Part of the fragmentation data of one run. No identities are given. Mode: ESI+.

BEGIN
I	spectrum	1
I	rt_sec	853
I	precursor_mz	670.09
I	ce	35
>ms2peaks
307.1902 <15>
312.3890 <4>
325.2546 <27>
419.6681 <7>
458.8462 <6>
483.2894 <30>
500.2417 <18>
501.1205 <81>
502.4653 <21>
503.2590 <11>
507.4301 <10>
508.3000 <3>
518.2385 <12>
519.0787 <51>
556.5035 <4>
572.2406 <30>
590.3403 <9>
605.7976 <6>
622.5207 <35>
626.5687 <30>
627.7708 <10>
635.3252 <5>
640.2391 <30>
651.9713 <100>
652.9669 <42>
END

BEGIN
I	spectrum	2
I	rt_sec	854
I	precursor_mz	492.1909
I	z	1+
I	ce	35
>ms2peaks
148.0057 <100>
155.9933 <4>
183.2109 <8>
262.9354 <6>
308.8711 <13>
316.1724 <3>
325.2700 <4>
330.2117 <44>
331.0745 <5>
367.1083 <10>
371.0050 <4>
375.8191 <3>
425.8079 <6>
443.0591 <24>
468.1993 <9>
473.8537 <17>
483.2748 <24>
483.8842 <9>
END

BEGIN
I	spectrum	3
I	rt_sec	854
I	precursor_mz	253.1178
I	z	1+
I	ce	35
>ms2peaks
119.9581 <71>
182.0277 <90>
205.8892 <9>
207.0583 <28>
235.0127 <100>
236.2560 <3>
END

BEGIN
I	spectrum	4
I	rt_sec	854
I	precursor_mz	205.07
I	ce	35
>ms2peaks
114.9664 <5>
133.0551 <8>
144.9885 <25>
149.0529 <6>
176.8665 <100>
187.0538 <72>
END

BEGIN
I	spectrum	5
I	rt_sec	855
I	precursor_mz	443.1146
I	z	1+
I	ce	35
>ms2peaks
129.0053 <4>
183.0571 <8>
260.8541 <20>
266.8613 <3>
268.9977 <3>
278.9271 <16>
323.2346 <4>
327.2780 <6>
344.8113 <100>
367.2857 <44>
383.3732 <11>
393.2991 <22>
407.1964 <5>
END

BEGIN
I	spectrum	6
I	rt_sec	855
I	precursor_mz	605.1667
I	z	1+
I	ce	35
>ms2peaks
182.9468 <37>
242.7646 <46>
260.9741 <93>
291.8993 <10>
328.3470 <7>
345.3843 <19>
361.4137 <10>
362.1782 <28>
374.2374 <11>
383.1553 <14>
390.8747 <25>
405.1338 <14>
422.9196 <39>
425.2652 <16>
429.1747 <27>
441.4307 <18>
443.1039 <18>
446.8858 <10>
457.0335 <9>
458.3851 <19>
473.3541 <20>
483.2043 <34>
484.2155 <14>
500.4559 <49>
506.2137 <15>
507.0284 <100>
517.3683 <10>
529.1201 <46>
540.2952 <28>
548.5608 <28>
568.9079 <49>
569.5489 <36>
586.9008 <55>
588.2621 <7>
590.9542 <7>
596.3928 <25>
END

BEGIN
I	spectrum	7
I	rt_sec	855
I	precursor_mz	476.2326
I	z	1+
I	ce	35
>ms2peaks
146.9321 <7>
165.0370 <11>
182.9970 <100>
344.8801 <31>
END

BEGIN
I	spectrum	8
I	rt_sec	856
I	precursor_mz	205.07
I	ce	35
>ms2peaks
85.1127 <10>
121.0910 <7>
134.0387 <4>
142.8877 <9>
145.0770 <23>
151.0951 <25>
158.9891 <9>
176.9303 <55>
187.1446 <100>
187.8452 <19>
END

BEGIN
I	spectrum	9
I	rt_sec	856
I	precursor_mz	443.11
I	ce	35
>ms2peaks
183.0308 <37>
230.9403 <7>
243.0801 <11>
261.0801 <42>
281.0075 <5>
324.9626 <5>
329.8638 <8>
344.8959 <100>
362.3935 <7>
367.1245 <33>
377.8826 <6>
380.7835 <4>
383.4014 <4>
385.1104 <4>
396.6942 <3>
397.4640 <5>
405.2709 <4>
425.2538 <8>
END

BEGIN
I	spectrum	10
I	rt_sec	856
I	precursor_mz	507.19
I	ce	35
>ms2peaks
152.1556 <25>
183.0612 <100>
232.0156 <10>
276.0352 <14>
288.2509 <9>
304.3589 <13>
324.9792 <59>
330.3123 <12>
331.0858 <10>
344.1994 <13>
344.8010 <76>
346.1540 <16>
349.9490 <9>
373.0839 <13>
375.9273 <15>
392.4191 <25>
397.2517 <12>
401.1996 <18>
401.9632 <14>
408.2504 <9>
409.1711 <51>
414.9336 <10>
415.9425 <14>
417.3059 <23>
421.8132 <18>
428.4163 <9>
457.7016 <28>
468.8506 <22>
471.2192 <13>
488.2322 <18>
489.3200 <46>
489.9690 <11>
495.0312 <42>
497.5810 <23>
498.3333 <32>
498.9555 <28>
END

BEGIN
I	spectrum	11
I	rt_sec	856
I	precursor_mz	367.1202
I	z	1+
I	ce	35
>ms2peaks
205.0009 <100>
206.0886 <49>
279.0566 <4>
350.2809 <6>
END

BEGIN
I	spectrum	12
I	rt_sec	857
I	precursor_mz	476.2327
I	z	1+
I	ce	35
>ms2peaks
146.9771 <5>
182.9611 <100>
344.9396 <29>
END

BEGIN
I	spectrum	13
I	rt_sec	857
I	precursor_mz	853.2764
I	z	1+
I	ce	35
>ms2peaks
509.2631 <9>
529.2606 <21>
671.3879 <27>
691.3143 <100>
692.3116 <15>
END

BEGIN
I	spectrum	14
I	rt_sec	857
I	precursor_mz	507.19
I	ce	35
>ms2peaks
151.9866 <21>
164.9048 <6>
183.0826 <100>
299.2632 <19>
302.0754 <9>
307.0862 <7>
325.1830 <31>
327.3171 <12>
330.1334 <24>
344.9166 <100>
359.2722 <16>
362.1549 <6>
376.0084 <7>
378.2766 <31>
386.2156 <8>
401.1758 <9>
402.2114 <8>
403.2601 <20>
409.1673 <30>
416.9576 <14>
423.1731 <13>
429.0799 <20>
431.2760 <8>
440.2283 <15>
446.9924 <9>
452.0366 <54>
462.2548 <24>
469.4099 <7>
470.6682 <26>
486.1917 <12>
488.7412 <8>
489.3818 <20>
490.2757 <14>
495.9853 <32>
498.3940 <22>
499.0407 <10>
END

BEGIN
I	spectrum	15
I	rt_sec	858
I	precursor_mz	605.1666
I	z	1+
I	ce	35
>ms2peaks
183.2363 <7>
240.1603 <4>
242.9405 <14>
260.0372 <4>
260.8539 <100>
286.3455 <11>
345.1237 <12>
361.8431 <22>
423.0175 <15>
425.0864 <8>
438.2042 <6>
443.0796 <28>
455.2203 <27>
459.2259 <42>
464.5467 <8>
471.1664 <6>
473.3846 <6>
479.2844 <7>
482.3775 <10>
483.1344 <6>
499.4134 <7>
500.4915 <11>
502.8358 <13>
507.2010 <39>
518.3793 <18>
526.4649 <4>
529.3203 <32>
531.3625 <3>
543.3413 <10>
547.5068 <25>
557.2788 <25>
561.2379 <7>
567.5615 <8>
569.0596 <42>
586.7034 <31>
587.3499 <4>
END

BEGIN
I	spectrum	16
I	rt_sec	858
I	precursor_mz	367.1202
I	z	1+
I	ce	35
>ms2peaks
205.0312 <100>
206.0292 <51>
350.2343 <5>
END

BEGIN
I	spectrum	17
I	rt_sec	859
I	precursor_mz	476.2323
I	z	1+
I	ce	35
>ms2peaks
146.9338 <8>
164.9907 <8>
183.0043 <100>
345.0958 <24>
END

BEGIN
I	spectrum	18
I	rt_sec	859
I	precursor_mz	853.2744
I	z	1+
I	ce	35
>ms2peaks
509.3294 <14>
529.2679 <29>
671.3572 <22>
691.3613 <100>
692.4302 <14>
END

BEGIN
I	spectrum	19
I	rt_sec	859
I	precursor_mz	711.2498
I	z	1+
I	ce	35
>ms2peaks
204.8897 <4>
210.8808 <6>
226.0689 <5>
367.1924 <45>
368.2407 <100>
369.1409 <13>
480.0630 <14>
492.7911 <4>
519.2416 <6>
554.3472 <8>
605.3057 <15>
614.0555 <4>
653.3256 <14>
667.4697 <17>
668.6145 <28>
680.1428 <5>
693.6249 <5>
694.6370 <10>
699.4247 <15>
END

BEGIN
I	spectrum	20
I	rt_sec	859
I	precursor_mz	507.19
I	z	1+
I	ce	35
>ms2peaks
151.9316 <6>
166.0487 <4>
179.0241 <4>
180.8744 <7>
183.0564 <100>
205.0397 <5>
210.8841 <9>
287.2926 <7>
303.3019 <3>
307.2098 <16>
324.8040 <13>
330.1898 <8>
344.7780 <65>
345.3845 <12>
375.9968 <12>
383.4281 <5>
393.3472 <5>
409.2991 <11>
416.0045 <17>
417.2218 <4>
418.9006 <5>
448.4805 <6>
449.2122 <3>
457.8923 <4>
459.0993 <7>
471.2383 <4>
488.9113 <42>
490.0745 <35>
491.7031 <11>
492.9924 <21>
497.7890 <83>
499.4002 <3>
END

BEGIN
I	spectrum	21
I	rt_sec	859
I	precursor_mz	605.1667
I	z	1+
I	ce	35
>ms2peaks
224.7615 <15>
242.9955 <36>
244.9694 <8>
259.8004 <4>
260.9210 <61>
301.2186 <4>
328.1613 <7>
342.4012 <27>
343.3443 <37>
345.2048 <30>
347.0991 <6>
373.2039 <13>
383.1616 <7>
424.9688 <42>
442.8542 <4>
459.3892 <5>
474.2451 <24>
482.2538 <16>
483.3952 <5>
500.1979 <29>
505.4863 <28>
507.1967 <57>
529.1656 <50>
567.2770 <5>
569.2600 <30>
587.2986 <100>
596.2311 <46>
END

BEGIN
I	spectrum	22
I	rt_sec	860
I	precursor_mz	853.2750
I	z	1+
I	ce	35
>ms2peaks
509.2394 <9>
529.3502 <22>
530.1755 <6>
671.3371 <25>
691.3437 <100>
692.3074 <14>
END

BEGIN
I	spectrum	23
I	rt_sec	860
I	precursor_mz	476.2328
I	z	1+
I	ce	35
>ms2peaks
147.0306 <8>
164.8815 <13>
166.1111 <3>
182.9762 <100>
184.0177 <48>
249.1482 <9>
283.0276 <9>
344.0845 <3>
345.0219 <28>
346.0218 <21>
367.1808 <3>
378.8889 <7>
428.0753 <5>
459.2615 <6>
END

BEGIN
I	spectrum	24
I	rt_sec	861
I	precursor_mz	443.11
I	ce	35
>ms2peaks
183.0713 <83>
243.0074 <9>
260.9685 <33>
281.0609 <16>
321.1074 <59>
345.0193 <13>
367.1856 <100>
369.3540 <72>
383.2334 <66>
385.0789 <10>
397.0449 <12>
398.4688 <21>
399.8507 <6>
402.4466 <10>
405.2129 <12>
425.3307 <45>
END

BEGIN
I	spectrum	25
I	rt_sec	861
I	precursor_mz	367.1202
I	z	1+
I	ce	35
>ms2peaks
205.1039 <100>
206.1217 <74>
207.1691 <9>
321.2346 <4>
350.3658 <12>
END

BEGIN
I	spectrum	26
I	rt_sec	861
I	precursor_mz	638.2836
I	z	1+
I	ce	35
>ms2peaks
183.0202 <25>
280.1892 <10>
294.3432 <3>
318.3481 <7>
329.1660 <6>
344.9433 <100>
417.6790 <5>
476.1041 <4>
491.0200 <7>
506.8099 <79>
507.4428 <7>
508.2417 <18>
509.1072 <6>
524.5129 <5>
621.0281 <12>
END

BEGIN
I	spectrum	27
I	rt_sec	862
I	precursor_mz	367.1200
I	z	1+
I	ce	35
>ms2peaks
205.0174 <100>
END

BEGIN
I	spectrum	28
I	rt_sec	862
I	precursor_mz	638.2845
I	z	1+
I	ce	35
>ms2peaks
183.0067 <55>
324.9774 <7>
344.2198 <9>
345.0127 <100>
427.0210 <3>
456.1545 <7>
474.0012 <4>
505.7308 <3>
506.9276 <53>
509.0610 <5>
519.1160 <4>
547.8190 <4>
594.4830 <6>
602.5025 <3>
629.5377 <8>
END

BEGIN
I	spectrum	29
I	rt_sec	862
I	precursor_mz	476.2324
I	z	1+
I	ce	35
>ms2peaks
146.9972 <8>
165.0233 <4>
165.9382 <3>
182.9597 <100>
184.0243 <54>
294.9036 <11>
344.2295 <7>
345.0512 <14>
345.8993 <33>
367.2464 <10>
379.0690 <9>
418.9342 <8>
468.0842 <5>
468.8419 <4>
END

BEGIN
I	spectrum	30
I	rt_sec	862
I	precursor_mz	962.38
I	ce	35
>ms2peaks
289.1948 <7>
325.0151 <9>
486.6873 <15>
506.7239 <100>
507.3555 <25>
668.9032 <78>
698.2947 <4>
702.2459 <8>
731.5609 <4>
758.2175 <13>
770.8022 <13>
830.7341 <8>
917.5804 <4>
945.1331 <14>
946.4597 <3>
END

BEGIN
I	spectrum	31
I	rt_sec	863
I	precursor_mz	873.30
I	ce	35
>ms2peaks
353.0231 <55>
369.4377 <26>
529.2186 <64>
705.4246 <7>
753.3013 <39>
770.5245 <9>
774.9572 <100>
819.6618 <37>
829.9257 <27>
836.0314 <40>
855.6885 <18>
END

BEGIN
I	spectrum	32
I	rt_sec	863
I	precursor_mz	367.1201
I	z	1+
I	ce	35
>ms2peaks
204.9842 <100>
END

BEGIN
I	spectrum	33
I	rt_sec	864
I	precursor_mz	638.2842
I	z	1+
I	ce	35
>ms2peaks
183.0087 <75>
324.7167 <5>
344.8505 <100>
456.1423 <9>
467.1652 <7>
487.7708 <3>
506.9424 <59>
509.1136 <6>
520.0367 <6>
526.3221 <5>
601.8383 <6>
612.2953 <4>
621.1888 <14>
625.7794 <9>
END

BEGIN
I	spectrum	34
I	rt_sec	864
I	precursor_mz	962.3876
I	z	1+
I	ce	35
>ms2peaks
337.8107 <22>
344.9742 <77>
448.7256 <25>
488.0402 <26>
506.9429 <49>
514.1423 <53>
583.6019 <6>
668.7892 <22>
767.4700 <16>
830.8221 <56>
872.5226 <10>
892.3381 <81>
926.4556 <7>
944.6262 <100>
END

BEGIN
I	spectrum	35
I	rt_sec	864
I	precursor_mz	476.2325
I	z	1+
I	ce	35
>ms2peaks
146.8868 <6>
165.1084 <13>
165.8997 <7>
183.0673 <100>
183.9270 <42>
254.9316 <3>
344.9395 <21>
345.9731 <23>
365.4066 <4>
367.2913 <10>
428.9088 <5>
459.2566 <3>
END

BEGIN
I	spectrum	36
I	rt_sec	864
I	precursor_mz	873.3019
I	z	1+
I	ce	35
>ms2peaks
367.4106 <59>
431.0132 <26>
439.0521 <5>
480.3943 <10>
484.0208 <8>
490.4423 <75>
513.4077 <30>
527.0186 <5>
529.1625 <100>
591.3730 <8>
613.4853 <8>
685.5278 <34>
690.5507 <6>
698.2573 <4>
711.6035 <35>
724.1176 <10>
726.4305 <5>
736.1712 <18>
742.1300 <30>
774.3354 <5>
775.0830 <50>
776.6093 <13>
786.6338 <15>
787.7621 <27>
799.1474 <30>
828.6185 <13>
854.5488 <22>
856.4293 <20>
END

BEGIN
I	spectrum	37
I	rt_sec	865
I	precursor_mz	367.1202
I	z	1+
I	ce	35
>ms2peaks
205.0154 <100>
END

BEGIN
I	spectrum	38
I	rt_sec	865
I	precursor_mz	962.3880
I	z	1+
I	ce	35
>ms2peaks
290.8001 <38>
367.2299 <25>
446.1677 <31>
489.1848 <26>
506.9523 <100>
618.2877 <35>
649.1017 <53>
669.3667 <19>
904.4350 <14>
944.3846 <44>
END

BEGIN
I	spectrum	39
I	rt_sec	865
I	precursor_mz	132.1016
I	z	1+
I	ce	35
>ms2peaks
85.9415 <100>
END

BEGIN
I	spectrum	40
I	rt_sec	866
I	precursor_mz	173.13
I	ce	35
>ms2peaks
116.0129 <8>
126.9732 <5>
131.8241 <100>
149.9010 <7>
154.9226 <19>
END

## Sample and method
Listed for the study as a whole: food metagenome, blank sample
Instrument: LTQ-FT (Thermo Fisher Scientific)
Sample: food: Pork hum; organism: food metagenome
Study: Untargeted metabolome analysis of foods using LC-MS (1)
